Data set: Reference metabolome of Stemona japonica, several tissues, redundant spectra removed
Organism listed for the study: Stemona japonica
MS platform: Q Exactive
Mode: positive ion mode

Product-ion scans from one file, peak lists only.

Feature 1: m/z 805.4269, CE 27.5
<10% at m/z 418.222.
10-40% at m/z 314.175.
>40% at m/z 388.211.

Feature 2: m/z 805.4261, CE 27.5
<10% at m/z 320.186, 344.186, 416.207, 417.210, 419.226.
10-40% at m/z 388.212.
>40% at m/z 418.222.

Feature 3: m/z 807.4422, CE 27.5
<10% at m/z 137.060, 236.164.
>40% at m/z 390.227.

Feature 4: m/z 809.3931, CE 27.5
<10% at m/z 61.029, 67.055, 73.029, 85.029, 91.040, 97.029, 109.102, 243.084, 467.189, 640.304, 695.325.
10-40% at m/z 413.178, 809.394.
>40% at m/z 639.299.

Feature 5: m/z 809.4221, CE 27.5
<10% at m/z 137.060, 236.164, 420.202.
>40% at m/z 390.227.

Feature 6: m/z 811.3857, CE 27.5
<10% at m/z 61.029, 67.055, 70.066, 79.055, 81.034, 81.071, 83.086, 93.071, 95.050, 97.029, 267.090, 285.102, 469.202, 485.176, 583.249, 793.399.
>40% at m/z 811.389.

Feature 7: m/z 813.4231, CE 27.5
<10% at m/z 61.029, 67.055, 70.066, 81.034, 85.029, 91.055, 97.029, 109.101, 243.085, 413.178, 642.316, 643.331, 795.513.
10-40% at m/z 469.204, 813.427.
>40% at m/z 641.314.

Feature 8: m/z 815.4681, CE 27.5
<10% at m/z 69.034, 70.066, 221.117, 236.165, 316.191.
10-40% at m/z 137.060, 390.227.
>40% at m/z 408.238.

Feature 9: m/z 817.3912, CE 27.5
<10% at m/z 138.128, 275.128, 389.215.
10-40% at m/z 430.186.
>40% at m/z 388.212.

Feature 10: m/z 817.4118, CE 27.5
<10% at m/z 292.191, 294.206, 310.201.
10-40% at m/z 338.232, 364.212.
>40% at m/z 382.222.

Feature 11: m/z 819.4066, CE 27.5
<10% at m/z 138.128, 273.112, 275.128, 287.055.
>40% at m/z 388.212.

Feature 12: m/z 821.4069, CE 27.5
<10% at m/z 154.123.
>40% at m/z 420.202.

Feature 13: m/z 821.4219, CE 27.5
<10% at m/z 138.128, 320.186, 344.186, 419.226.
>40% at m/z 404.207, 418.222.

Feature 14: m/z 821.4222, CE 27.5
<10% at m/z 138.128, 246.149, 320.186, 344.185, 405.211, 419.226.
>40% at m/z 404.207, 418.222.

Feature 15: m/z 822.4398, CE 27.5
>40% at m/z 409.256.

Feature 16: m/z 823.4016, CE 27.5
<10% at m/z 421.205.
>40% at m/z 404.207, 420.201.

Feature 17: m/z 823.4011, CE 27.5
<10% at m/z 421.205.
>40% at m/z 404.207, 420.201.

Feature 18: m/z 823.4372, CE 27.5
<10% at m/z 70.066, 72.082, 137.060, 182.118, 236.165, 320.056, 391.230.
10-40% at m/z 392.242, 434.218.
>40% at m/z 390.227.

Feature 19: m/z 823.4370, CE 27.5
<10% at m/z 137.060, 150.091, 182.118, 236.164, 391.231.
10-40% at m/z 416.207.
>40% at m/z 390.227, 434.217.

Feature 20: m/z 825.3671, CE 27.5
<10% at m/z 656.279, 683.304, 721.378.
10-40% at m/z 825.371.
>40% at m/z 655.273.

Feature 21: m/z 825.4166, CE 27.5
<10% at m/z 124.112, 191.070, 352.190, 420.202.
10-40% at m/z 388.212, 392.243.
>40% at m/z 406.223.

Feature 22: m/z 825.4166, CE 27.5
<10% at m/z 124.112, 191.070, 352.190, 420.202.
10-40% at m/z 388.212, 392.243.
>40% at m/z 406.223.

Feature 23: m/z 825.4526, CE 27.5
<10% at m/z 69.034, 70.066, 137.060, 182.118, 236.165, 391.231.
>40% at m/z 390.227, 392.243.

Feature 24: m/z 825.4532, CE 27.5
<10% at m/z 69.034, 70.066, 137.060, 182.118, 236.164, 320.185, 344.185, 391.231, 392.243, 422.254.
10-40% at m/z 418.222.
>40% at m/z 390.227, 436.233.

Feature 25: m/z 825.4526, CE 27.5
<10% at m/z 70.066, 84.081, 111.081, 122.097, 136.112, 137.060, 150.092, 182.118, 236.164, 245.103, 308.185, 392.233, 418.220, 435.232.
10-40% at m/z 391.231.
>40% at m/z 390.227, 436.233.

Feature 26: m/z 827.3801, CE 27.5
<10% at m/z 413.179, 639.300, 658.293, 685.314, 729.331.
10-40% at m/z 827.385.
>40% at m/z 657.290.

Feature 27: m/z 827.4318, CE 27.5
<10% at m/z 99.045, 182.118, 390.227, 420.201.
>40% at m/z 408.238.

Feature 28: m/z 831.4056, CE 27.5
<10% at m/z 162.128, 174.128, 190.123, 288.159, 289.167, 342.170, 398.196, 417.210.
>40% at m/z 416.206.

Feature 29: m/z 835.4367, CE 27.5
<10% at m/z 236.164, 246.149, 320.186, 344.185.
>40% at m/z 418.222.

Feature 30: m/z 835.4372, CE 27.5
<10% at m/z 320.186, 344.185.
>40% at m/z 418.222.
